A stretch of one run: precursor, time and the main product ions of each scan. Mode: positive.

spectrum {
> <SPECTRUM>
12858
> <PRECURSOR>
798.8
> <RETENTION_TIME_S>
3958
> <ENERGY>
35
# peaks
406.1;935
713.6;562
759.5;437
771.2;448
778.4;676
779.4;549
781.5;865
783.5;854
784.9;898
788.3;999
789.4;622
}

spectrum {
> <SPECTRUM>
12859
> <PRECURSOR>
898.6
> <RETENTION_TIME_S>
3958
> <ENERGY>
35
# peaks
794.2;214
810.0;311
810.6;999
811.7;487
828.3;191
830.5;216
831.2;224
834.9;314
861.9;222
864.7;453
869.0;385
874.5;432
880.4;211
881.0;482
883.0;554
884.5;260
}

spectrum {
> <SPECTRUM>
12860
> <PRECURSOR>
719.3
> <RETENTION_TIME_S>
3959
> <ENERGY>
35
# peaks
405.8;59
595.0;58
665.1;83
681.8;83
693.1;102
694.6;100
696.5;92
705.4;104
707.4;999
709.2;755
}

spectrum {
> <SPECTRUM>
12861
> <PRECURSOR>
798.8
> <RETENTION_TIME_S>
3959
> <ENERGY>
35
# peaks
405.9;557
713.7;480
739.1;466
745.7;737
755.4;514
760.6;411
769.1;684
770.0;484
778.9;740
780.7;349
783.5;593
784.7;656
786.8;451
787.9;879
789.0;999
}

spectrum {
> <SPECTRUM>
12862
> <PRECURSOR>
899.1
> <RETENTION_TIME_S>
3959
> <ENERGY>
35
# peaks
739.4;346
810.5;999
811.7;525
835.0;270
848.4;380
857.9;220
863.1;213
865.3;305
869.4;240
878.9;243
881.0;487
882.9;263
}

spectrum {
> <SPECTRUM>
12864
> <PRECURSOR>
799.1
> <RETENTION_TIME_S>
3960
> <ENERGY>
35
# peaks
405.9;337
771.1;530
774.7;412
778.3;357
779.3;477
779.9;524
781.3;548
782.0;676
783.5;999
784.5;367
786.9;409
}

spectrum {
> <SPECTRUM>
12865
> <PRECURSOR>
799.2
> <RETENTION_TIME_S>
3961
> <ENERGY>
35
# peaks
406.0;781
667.6;597
734.3;567
745.7;480
769.0;930
771.3;999
774.1;563
779.2;905
784.0;499
785.7;596
788.7;766
}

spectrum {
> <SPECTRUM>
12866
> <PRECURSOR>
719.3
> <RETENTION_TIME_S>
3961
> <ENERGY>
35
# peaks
406.1;97
550.6;97
670.9;106
692.6;187
694.6;129
696.2;83
698.6;75
701.9;86
704.5;136
705.3;236
707.4;999
708.4;156
709.4;829
}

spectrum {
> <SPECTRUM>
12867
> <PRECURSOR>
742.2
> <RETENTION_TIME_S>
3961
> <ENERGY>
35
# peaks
406.0;313
655.8;231
709.3;321
711.3;339
726.7;407
730.8;642
731.8;478
732.8;999
}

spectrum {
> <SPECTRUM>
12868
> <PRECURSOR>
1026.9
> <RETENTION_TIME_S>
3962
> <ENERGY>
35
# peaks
810.5;612
811.5;320
836.7;317
923.8;401
939.9;293
956.5;316
959.9;330
960.5;505
961.2;340
962.6;471
968.3;336
971.2;661
986.9;300
988.2;443
989.7;546
992.9;382
994.2;614
1001.5;999
1002.4;361
1006.3;938
1008.7;477
1009.3;717
1011.9;505
}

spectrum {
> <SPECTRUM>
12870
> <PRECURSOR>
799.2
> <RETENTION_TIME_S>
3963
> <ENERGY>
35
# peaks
405.9;619
713.6;486
755.7;545
764.2;423
765.2;422
769.8;528
771.3;578
773.9;477
775.0;379
776.2;379
777.6;474
779.0;682
780.1;462
781.1;505
783.7;621
785.0;999
788.3;974
}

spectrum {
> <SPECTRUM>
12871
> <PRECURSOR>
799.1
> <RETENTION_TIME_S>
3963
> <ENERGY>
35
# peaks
406.0;639
667.6;354
740.9;382
746.2;504
766.7;365
771.2;735
775.9;530
777.0;348
779.0;685
779.7;485
780.6;528
781.5;730
783.8;718
786.7;419
787.9;999
}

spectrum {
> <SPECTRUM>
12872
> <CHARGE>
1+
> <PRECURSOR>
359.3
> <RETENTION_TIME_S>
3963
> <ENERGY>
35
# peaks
200.1;109
228.0;999
313.1;37
341.0;142
}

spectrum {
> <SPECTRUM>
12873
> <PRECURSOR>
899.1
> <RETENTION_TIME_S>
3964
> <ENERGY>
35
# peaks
803.5;257
810.5;999
811.5;307
830.6;348
837.0;310
857.9;256
862.2;313
863.3;246
864.2;308
870.3;295
874.3;228
881.3;683
883.2;334
}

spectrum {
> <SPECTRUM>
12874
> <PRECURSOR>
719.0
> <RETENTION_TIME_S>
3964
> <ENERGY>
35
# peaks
406.0;60
522.1;74
684.3;59
692.0;124
696.4;73
698.1;103
705.4;134
706.3;105
707.3;999
709.4;708
}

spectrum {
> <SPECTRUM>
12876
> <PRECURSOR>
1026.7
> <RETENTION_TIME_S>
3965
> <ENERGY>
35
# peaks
810.7;405
891.6;327
923.4;524
934.0;294
948.9;362
957.0;348
962.6;644
981.8;517
989.4;523
992.8;375
994.5;386
1001.2;510
1006.9;396
1008.8;999
1012.8;450
}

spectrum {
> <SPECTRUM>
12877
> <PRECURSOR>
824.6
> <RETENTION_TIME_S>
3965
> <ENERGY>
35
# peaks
550.5;180
785.7;269
792.4;183
793.4;190
795.0;183
800.0;345
805.1;203
808.7;187
810.1;549
810.9;999
811.7;462
813.7;332
}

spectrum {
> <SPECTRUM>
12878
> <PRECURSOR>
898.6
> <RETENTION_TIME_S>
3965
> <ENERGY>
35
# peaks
722.2;289
777.2;380
810.8;999
811.6;424
834.7;454
837.5;418
843.5;614
848.4;400
861.9;369
874.6;488
876.1;318
885.4;329
}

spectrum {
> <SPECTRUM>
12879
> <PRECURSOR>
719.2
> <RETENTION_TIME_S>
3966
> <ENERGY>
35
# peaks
406.1;169
526.5;76
676.0;67
684.0;94
685.6;97
693.0;61
694.1;118
696.4;84
701.5;64
703.8;99
704.8;110
705.5;192
706.6;175
707.5;999
709.2;955
710.1;62
}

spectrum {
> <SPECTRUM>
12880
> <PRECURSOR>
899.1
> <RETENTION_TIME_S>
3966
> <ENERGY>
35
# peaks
739.2;267
810.5;809
811.5;348
835.2;335
840.2;256
843.4;332
854.7;259
864.7;999
875.4;290
880.3;371
881.0;294
881.6;251
882.5;286
883.3;472
884.4;242
}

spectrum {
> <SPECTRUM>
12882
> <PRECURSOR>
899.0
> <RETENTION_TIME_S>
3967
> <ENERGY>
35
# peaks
739.1;330
769.7;235
809.7;222
810.5;999
811.5;475
835.6;270
863.1;268
865.3;230
869.3;288
880.9;668
881.6;280
882.8;557
}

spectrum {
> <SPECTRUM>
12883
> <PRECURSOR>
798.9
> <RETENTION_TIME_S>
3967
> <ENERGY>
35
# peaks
406.0;314
648.3;274
739.2;496
745.3;999
759.7;369
767.8;598
769.6;335
770.8;334
778.6;294
779.6;712
780.8;386
781.5;428
785.3;274
786.4;519
}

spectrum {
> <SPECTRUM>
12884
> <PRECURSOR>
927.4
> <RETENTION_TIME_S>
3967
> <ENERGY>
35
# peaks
720.4;143
735.4;132
759.1;217
778.8;252
779.5;187
788.9;138
810.7;645
811.7;299
814.2;148
818.8;562
839.8;131
849.0;186
859.7;160
868.1;174
873.3;293
875.3;222
880.4;999
881.3;190
882.7;398
891.0;266
893.2;144
901.5;241
902.8;377
908.7;797
909.6;413
911.4;217
914.4;688
915.1;169
}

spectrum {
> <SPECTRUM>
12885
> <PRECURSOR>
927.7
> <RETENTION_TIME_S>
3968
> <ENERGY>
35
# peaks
735.2;258
790.4;227
809.9;463
810.6;865
818.8;799
827.3;415
837.4;304
847.7;494
853.8;235
858.8;325
860.0;445
874.5;254
878.6;529
880.4;590
881.4;830
882.5;405
883.5;214
892.5;352
893.6;234
897.0;529
900.4;252
901.9;220
902.8;435
903.5;436
906.5;258
908.7;640
909.6;374
913.9;999
}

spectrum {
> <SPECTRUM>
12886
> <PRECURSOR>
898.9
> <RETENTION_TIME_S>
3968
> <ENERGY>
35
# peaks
405.8;384
739.0;314
810.4;999
811.6;547
831.0;426
835.5;360
874.5;533
880.8;353
881.5;789
887.0;586
}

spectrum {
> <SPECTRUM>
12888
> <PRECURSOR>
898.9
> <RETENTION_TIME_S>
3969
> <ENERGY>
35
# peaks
769.6;284
809.8;263
810.5;688
811.6;436
830.7;402
843.0;325
849.3;370
861.9;501
870.5;399
878.6;368
881.3;687
882.8;999
}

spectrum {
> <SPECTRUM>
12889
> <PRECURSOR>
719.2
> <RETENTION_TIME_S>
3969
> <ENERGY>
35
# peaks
406.1;84
526.6;108
668.4;99
673.6;111
691.8;124
692.9;143
694.2;82
696.2;85
704.3;159
705.4;229
706.4;191
707.4;999
709.3;691
710.2;85
}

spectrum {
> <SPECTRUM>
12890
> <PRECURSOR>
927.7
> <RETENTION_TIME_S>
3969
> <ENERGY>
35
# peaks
779.0;271
790.0;133
805.4;189
807.6;144
809.5;178
810.6;698
811.5;287
812.5;143
815.4;205
818.4;185
819.0;255
826.3;197
839.7;179
846.6;223
860.6;147
880.5;999
881.5;451
890.4;238
891.6;210
892.7;426
894.7;201
895.8;394
902.9;707
903.8;163
908.7;828
909.7;167
911.4;253
913.8;479
}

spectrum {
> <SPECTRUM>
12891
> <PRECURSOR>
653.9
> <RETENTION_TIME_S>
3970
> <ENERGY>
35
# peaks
406.1;440
550.5;630
602.4;279
615.8;310
616.5;379
625.9;329
634.0;789
634.9;358
635.8;676
636.7;993
638.5;754
642.6;310
643.7;624
644.8;999
}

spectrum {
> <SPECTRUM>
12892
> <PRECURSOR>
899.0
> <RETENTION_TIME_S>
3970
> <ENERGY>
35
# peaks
739.3;353
810.5;986
812.5;438
830.8;500
831.6;346
863.6;447
864.5;999
865.2;706
868.3;340
872.4;441
874.8;381
883.3;364
885.3;353
887.6;430
}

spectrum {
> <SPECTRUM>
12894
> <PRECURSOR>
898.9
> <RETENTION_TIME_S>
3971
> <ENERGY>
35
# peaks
760.1;258
810.6;999
811.5;535
826.7;238
862.3;240
874.6;271
881.1;349
}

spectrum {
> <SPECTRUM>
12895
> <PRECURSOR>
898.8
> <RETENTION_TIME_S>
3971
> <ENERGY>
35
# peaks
810.0;691
810.8;999
811.6;289
819.8;254
830.8;246
835.3;805
839.3;269
860.1;248
866.6;250
869.3;535
874.9;516
882.7;685
}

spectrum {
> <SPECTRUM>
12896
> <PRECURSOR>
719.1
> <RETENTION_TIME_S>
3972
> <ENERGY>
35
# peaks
406.0;69
673.2;53
692.8;43
693.9;69
696.3;92
704.3;115
705.1;88
706.4;160
707.4;999
709.3;532
710.2;67
}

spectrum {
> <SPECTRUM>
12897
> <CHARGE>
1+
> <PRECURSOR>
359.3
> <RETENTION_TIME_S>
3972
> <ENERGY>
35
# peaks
200.0;102
228.0;999
313.2;37
341.2;132
}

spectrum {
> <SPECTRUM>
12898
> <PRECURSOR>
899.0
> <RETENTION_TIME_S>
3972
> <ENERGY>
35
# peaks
810.0;364
810.7;999
811.7;346
834.4;293
835.2;351
843.7;344
863.5;391
864.8;648
881.0;695
882.1;431
883.1;444
885.1;548
}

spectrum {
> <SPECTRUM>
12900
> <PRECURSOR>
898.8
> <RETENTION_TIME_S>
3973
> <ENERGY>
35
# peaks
673.9;102
701.8;113
739.4;142
769.1;239
770.5;182
794.2;199
795.2;113
810.5;999
811.6;302
835.2;206
837.6;219
838.7;171
848.8;235
856.8;112
858.1;250
859.7;203
860.7;144
861.9;541
862.8;156
863.8;112
864.8;188
869.4;359
874.5;305
878.7;125
881.3;176
882.7;268
884.8;157
886.5;127
}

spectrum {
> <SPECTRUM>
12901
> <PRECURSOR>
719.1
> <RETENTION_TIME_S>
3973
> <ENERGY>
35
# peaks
405.9;124
668.4;82
692.9;147
694.2;137
695.3;113
696.6;218
697.8;74
698.5;80
700.2;93
704.2;105
705.2;338
706.4;151
707.5;999
709.2;547
709.9;161
}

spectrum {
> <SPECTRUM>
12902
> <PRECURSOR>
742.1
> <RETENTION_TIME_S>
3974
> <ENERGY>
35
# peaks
405.8;307
583.8;337
710.9;503
727.2;495
731.3;830
732.9;999
}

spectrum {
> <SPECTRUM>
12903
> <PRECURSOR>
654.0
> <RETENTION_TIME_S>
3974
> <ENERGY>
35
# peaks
550.4;713
634.2;671
636.9;792
638.6;707
641.6;988
642.4;508
643.7;999
}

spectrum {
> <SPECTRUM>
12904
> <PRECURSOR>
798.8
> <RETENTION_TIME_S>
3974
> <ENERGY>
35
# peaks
757.6;402
769.0;668
770.0;301
771.2;522
777.4;362
781.1;598
781.9;999
784.1;508
785.2;672
787.4;438
}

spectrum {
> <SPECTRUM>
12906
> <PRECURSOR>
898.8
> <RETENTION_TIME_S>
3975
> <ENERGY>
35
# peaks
739.0;489
805.5;559
810.7;999
811.7;652
843.7;395
848.4;641
864.5;500
879.0;631
881.6;377
883.2;512
}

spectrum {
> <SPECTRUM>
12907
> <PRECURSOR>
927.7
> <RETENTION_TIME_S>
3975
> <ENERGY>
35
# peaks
739.2;239
778.8;268
790.1;167
802.8;152
810.5;674
811.6;674
818.7;497
819.5;259
827.5;184
839.5;172
856.6;314
862.4;160
865.0;171
874.6;271
880.0;194
880.6;999
883.2;289
890.9;309
902.9;669
903.8;289
907.5;162
908.8;619
909.6;241
911.2;349
913.7;512
914.6;250
915.3;153
916.2;154
}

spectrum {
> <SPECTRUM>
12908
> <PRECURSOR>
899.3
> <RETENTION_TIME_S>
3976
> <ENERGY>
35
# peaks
810.6;728
811.6;359
864.9;999
869.4;200
881.2;885
882.9;500
}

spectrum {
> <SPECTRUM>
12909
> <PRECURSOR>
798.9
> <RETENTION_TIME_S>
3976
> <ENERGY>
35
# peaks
682.4;624
745.3;762
755.7;622
767.0;999
783.9;683
786.7;636
788.5;774
}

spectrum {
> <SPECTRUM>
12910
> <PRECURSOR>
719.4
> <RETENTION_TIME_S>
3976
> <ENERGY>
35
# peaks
405.9;176
550.7;137
592.0;139
676.2;178
682.0;166
692.4;158
693.0;174
694.1;148
694.9;119
699.9;200
705.5;237
706.2;308
707.4;999
709.3;779
711.4;164
}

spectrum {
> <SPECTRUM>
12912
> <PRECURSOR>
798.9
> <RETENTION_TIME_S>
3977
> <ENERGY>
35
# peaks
405.9;642
713.6;671
738.8;339
739.8;465
762.0;411
766.7;352
769.0;342
769.8;319
775.4;681
779.0;767
781.6;769
783.6;866
785.1;999
786.6;403
}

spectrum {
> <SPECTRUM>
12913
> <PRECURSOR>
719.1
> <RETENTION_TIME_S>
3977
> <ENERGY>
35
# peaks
406.0;90
641.2;68
675.8;114
688.6;65
691.7;89
694.3;118
696.6;74
704.0;79
705.3;130
707.2;880
708.1;177
709.2;999
710.4;69
}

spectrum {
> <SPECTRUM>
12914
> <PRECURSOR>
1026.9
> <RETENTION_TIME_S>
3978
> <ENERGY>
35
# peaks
810.5;428
923.5;239
946.0;311
960.9;301
971.4;219
985.1;194
993.1;220
994.5;254
1001.1;363
1002.1;600
1004.4;218
1006.3;756
1008.8;999
1010.3;189
}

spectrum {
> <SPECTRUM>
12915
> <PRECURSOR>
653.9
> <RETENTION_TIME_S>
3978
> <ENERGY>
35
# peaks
405.8;377
406.6;65
442.3;75
451.5;122
515.6;93
526.2;167
550.5;453
551.4;114
568.1;83
591.6;101
600.2;65
604.5;67
611.6;81
616.2;180
622.1;194
625.5;156
629.6;81
630.4;73
631.9;114
632.6;169
634.0;779
635.1;279
635.7;329
636.7;926
638.4;577
643.8;999
644.5;237
645.4;196
}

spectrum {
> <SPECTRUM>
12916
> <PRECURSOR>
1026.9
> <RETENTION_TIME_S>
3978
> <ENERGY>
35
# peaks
810.6;443
811.6;267
855.3;258
923.7;474
928.3;269
951.9;273
985.7;552
989.5;627
993.1;461
994.2;373
995.1;276
1001.2;582
1002.0;456
1003.0;356
1006.2;419
1008.9;999
}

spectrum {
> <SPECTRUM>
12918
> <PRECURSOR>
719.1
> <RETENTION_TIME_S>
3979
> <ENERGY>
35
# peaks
406.0;150
550.5;82
628.2;95
693.7;72
694.7;98
696.5;105
700.9;90
703.3;92
705.4;162
706.5;188
707.5;999
709.3;771
710.2;80
}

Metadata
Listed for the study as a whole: food metagenome, blank sample
Instrument: LTQ-FT (Thermo Fisher Scientific)
Sample: organism: food metagenome; food: Cheese (Parmesan)
Dataset: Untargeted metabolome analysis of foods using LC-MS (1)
